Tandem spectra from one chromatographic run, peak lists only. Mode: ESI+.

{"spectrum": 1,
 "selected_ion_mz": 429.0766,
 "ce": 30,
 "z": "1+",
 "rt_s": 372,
 "ions": [[234.0200,1000]]}

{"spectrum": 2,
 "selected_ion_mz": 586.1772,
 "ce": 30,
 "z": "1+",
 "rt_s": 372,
 "ions": [[196.0640,1000],[391.1206,71]]}

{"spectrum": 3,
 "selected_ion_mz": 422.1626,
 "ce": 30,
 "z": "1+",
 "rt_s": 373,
 "ions": [[196.0641,1000],[227.1062,124]]}

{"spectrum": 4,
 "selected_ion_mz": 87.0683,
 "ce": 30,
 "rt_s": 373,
 "ions": [[57.4885,842],[59.0683,773],[65.9323,730],[70.0652,1000]]}

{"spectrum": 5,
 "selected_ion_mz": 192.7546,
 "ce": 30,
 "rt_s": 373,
 "ions": [[133.0645,266],[161.0600,1000]]}

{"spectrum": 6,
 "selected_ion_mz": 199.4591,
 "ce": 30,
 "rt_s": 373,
 "ions": [[71.0684,94],[100.0759,292],[101.0792,1000],[110.0068,96],[115.0950,494],[154.0329,83],[155.0363,153]]}

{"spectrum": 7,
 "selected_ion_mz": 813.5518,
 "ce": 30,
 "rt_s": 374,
 "ions": [[93.2016,149],[119.9175,159],[181.4618,171],[197.0596,175],[213.9102,1000],[431.5945,150]]}

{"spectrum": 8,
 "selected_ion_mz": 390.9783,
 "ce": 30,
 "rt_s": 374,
 "ions": [[196.0641,1000]]}

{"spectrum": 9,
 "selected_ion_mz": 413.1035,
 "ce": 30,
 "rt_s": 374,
 "ions": [[218.0460,1000]]}

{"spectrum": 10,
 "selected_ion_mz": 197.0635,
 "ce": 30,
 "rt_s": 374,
 "ions": [[100.0758,20],[101.0792,52],[115.0950,25],[153.0414,10],[197.0668,1000]]}

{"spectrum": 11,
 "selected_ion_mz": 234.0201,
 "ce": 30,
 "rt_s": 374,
 "ions": [[213.8158,36],[234.0199,1000]]}

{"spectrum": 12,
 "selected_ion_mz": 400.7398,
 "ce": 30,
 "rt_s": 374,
 "ions": [[54.0646,666],[58.0768,646],[180.9380,583],[217.2395,1000]]}

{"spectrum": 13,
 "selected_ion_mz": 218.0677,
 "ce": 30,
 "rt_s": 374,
 "ions": [[114.0916,1000]]}

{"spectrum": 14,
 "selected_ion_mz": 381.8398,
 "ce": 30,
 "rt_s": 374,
 "ions": [[116.9317,449],[120.0002,574],[218.1181,1000],[251.1512,490]]}

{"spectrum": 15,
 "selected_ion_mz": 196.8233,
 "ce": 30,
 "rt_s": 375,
 "ions": [[100.0757,368],[101.0792,1000],[115.0950,496],[153.0413,159]]}

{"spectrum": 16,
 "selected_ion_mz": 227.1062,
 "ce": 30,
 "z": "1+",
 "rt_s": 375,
 "ions": [[196.0640,1000]]}

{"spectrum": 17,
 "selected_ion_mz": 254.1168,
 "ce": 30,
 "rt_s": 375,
 "ions": [[59.0607,1000]]}

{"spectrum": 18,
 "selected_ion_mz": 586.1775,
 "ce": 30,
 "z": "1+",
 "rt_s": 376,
 "ions": [[196.0640,1000],[391.1197,46]]}

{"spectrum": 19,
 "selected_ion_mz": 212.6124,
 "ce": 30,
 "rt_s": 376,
 "ions": [[103.1386,51],[194.8548,54],[196.0640,1000],[205.9784,57]]}

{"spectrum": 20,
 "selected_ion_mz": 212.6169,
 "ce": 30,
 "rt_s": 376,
 "ions": [[78.2134,70],[84.2842,61],[89.3837,74],[90.1936,69],[159.2423,64],[162.3181,66],[170.9224,64],[193.0186,66],[196.0639,1000],[201.3132,65]]}

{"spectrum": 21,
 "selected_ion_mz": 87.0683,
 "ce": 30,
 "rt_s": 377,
 "ions": [[70.0654,1000],[78.2908,565]]}

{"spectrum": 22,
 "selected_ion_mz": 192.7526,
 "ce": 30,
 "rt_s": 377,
 "ions": [[100.9077,671],[108.0640,735],[129.1112,1000],[133.0645,846]]}

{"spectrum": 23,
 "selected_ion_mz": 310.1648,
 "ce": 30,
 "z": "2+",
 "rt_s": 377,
 "ions": [[114.5652,43],[126.0676,40],[251.0915,1000],[252.0951,83],[310.1648,738],[332.1255,117]]}

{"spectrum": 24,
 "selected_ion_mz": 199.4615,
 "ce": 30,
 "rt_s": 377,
 "ions": [[71.0684,84],[100.0757,327],[101.0792,1000],[110.0066,92],[115.0949,430],[155.0370,119]]}

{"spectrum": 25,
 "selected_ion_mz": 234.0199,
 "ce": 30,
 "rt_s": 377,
 "ions": [[234.0199,1000]]}

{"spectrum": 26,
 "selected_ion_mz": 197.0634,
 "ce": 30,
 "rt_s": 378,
 "ions": [[100.0757,18],[101.0792,50],[115.0949,24],[153.0414,10],[197.0668,1000]]}

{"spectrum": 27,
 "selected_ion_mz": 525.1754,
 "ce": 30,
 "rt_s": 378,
 "ions": [[150.0551,693],[168.0656,1000],[330.1184,99]]}

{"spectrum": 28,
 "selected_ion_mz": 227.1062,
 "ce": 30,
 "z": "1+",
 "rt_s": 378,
 "ions": [[196.0640,1000]]}

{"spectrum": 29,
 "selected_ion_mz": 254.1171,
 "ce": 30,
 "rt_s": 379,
 "ions": [[59.0607,1000]]}

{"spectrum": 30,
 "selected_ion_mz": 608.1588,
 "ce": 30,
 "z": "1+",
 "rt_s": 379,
 "ions": [[218.0460,1000],[413.1024,78]]}

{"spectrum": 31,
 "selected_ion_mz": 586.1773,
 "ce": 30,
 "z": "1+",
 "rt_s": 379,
 "ions": [[196.0640,1000],[391.1208,69]]}

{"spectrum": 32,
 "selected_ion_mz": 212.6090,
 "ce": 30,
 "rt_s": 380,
 "ions": [[128.0867,70],[152.0598,66],[196.0641,1000]]}

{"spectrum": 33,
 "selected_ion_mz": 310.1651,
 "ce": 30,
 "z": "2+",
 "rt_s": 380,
 "ions": [[115.0867,148],[251.0916,1000],[252.0949,75],[310.1652,629],[332.1252,81]]}

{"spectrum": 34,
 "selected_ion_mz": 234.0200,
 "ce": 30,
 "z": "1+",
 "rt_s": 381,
 "ions": [[234.0199,1000]]}

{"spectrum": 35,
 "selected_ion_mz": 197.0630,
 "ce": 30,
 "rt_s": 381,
 "ions": [[100.0758,18],[101.0792,48],[115.0950,24],[153.0408,9],[197.0669,1000]]}

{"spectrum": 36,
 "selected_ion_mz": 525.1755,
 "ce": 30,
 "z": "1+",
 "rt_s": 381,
 "ions": [[150.0551,654],[168.0657,1000],[330.1185,90]]}

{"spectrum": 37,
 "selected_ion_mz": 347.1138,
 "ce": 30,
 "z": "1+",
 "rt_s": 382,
 "ions": [[152.0568,1000],[196.0641,47]]}

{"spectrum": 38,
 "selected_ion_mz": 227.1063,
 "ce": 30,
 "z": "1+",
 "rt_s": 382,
 "ions": [[196.0640,1000]]}

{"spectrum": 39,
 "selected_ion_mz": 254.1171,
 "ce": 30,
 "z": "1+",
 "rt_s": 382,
 "ions": [[59.0607,1000]]}

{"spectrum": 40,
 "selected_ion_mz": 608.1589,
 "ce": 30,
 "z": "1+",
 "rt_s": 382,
 "ions": [[218.0459,1000],[413.1025,67]]}

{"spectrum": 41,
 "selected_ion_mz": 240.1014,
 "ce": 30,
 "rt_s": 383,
 "ions": [[196.0641,1000],[240.1030,349]]}

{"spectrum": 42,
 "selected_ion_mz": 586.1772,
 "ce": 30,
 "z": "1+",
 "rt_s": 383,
 "ions": [[196.0640,1000],[391.1210,76]]}

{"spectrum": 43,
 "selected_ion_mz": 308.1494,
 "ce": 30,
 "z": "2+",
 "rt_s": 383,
 "ions": [[104.1071,78],[240.5852,44],[249.0757,97],[278.6126,1000],[279.1143,209],[308.1492,484]]}

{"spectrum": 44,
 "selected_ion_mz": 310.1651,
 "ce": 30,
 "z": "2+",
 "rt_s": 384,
 "ions": [[58.0654,53],[59.0732,118],[92.5520,53],[114.5652,118],[126.0676,122],[144.1019,65],[229.1310,46],[251.0913,1000],[252.0947,82],[310.1647,847],[332.1253,380],[333.1288,47]]}

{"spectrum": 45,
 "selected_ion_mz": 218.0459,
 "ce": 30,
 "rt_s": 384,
 "ions": [[114.0915,21],[218.0460,1000]]}

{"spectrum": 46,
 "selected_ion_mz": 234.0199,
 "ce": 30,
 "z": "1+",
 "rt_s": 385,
 "ions": [[215.7724,22],[234.0199,1000]]}

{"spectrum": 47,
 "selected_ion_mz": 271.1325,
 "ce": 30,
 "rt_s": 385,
 "ions": [[58.0654,218],[76.0758,939],[196.0640,1000]]}

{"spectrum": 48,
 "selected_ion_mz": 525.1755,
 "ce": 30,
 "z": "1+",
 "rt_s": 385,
 "ions": [[150.0551,713],[168.0657,1000],[330.1186,99]]}

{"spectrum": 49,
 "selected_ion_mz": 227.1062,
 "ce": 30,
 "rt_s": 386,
 "ions": [[95.0129,53],[196.0640,1000]]}

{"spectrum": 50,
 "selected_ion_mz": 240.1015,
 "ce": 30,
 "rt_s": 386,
 "ions": [[196.0640,1000],[240.1030,335]]}

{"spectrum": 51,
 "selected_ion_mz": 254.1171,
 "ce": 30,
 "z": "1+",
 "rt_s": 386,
 "ions": [[59.0607,1000]]}

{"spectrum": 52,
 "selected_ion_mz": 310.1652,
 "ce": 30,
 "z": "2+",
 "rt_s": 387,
 "ions": [[58.0656,57],[59.0733,146],[92.5523,50],[114.5654,147],[126.0677,139],[144.1019,102],[170.0583,39],[185.1405,43],[213.0105,35],[229.1305,65],[251.0916,737],[252.0954,61],[310.1651,1000],[332.1255,525],[333.1289,59]]}

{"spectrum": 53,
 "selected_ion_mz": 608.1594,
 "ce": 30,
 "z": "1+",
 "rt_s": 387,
 "ions": [[218.0459,1000],[413.1023,69]]}

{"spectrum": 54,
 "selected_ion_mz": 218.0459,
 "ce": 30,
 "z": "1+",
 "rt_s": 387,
 "ions": [[114.0915,18],[218.0459,1000]]}

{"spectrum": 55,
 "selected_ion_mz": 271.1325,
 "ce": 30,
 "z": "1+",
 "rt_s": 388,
 "ions": [[58.0654,204],[76.0758,955],[196.0639,1000]]}

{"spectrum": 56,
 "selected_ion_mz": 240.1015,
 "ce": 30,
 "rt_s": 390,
 "ions": [[196.0641,1000],[216.1803,52],[240.1034,327]]}

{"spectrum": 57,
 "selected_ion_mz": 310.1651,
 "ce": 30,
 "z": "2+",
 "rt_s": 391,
 "ions": [[58.0654,69],[59.0732,163],[92.5519,50],[114.5653,168],[126.0675,167],[144.1024,87],[167.0704,83],[170.0574,49],[185.1411,45],[215.8908,34],[229.1320,73],[251.0916,452],[310.1650,1000],[332.1256,533],[333.1286,72]]}

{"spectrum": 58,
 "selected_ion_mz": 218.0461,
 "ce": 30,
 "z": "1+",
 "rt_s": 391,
 "ions": [[114.0916,21],[218.0460,1000]]}

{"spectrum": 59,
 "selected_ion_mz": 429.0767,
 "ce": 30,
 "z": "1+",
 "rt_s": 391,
 "ions": [[234.0200,1000]]}

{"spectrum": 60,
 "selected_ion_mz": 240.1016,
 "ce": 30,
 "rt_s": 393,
 "ions": [[194.0814,195],[196.0640,1000],[240.1027,166]]}

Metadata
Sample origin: Arabidopsis thaliana
Mass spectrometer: Thermo Q Exactive HF hybrid Orbitrap
Material: plant tissue
Method: HILIC amide, positive mode
Project: Arabidopsis Nit1 knockout metabolomics
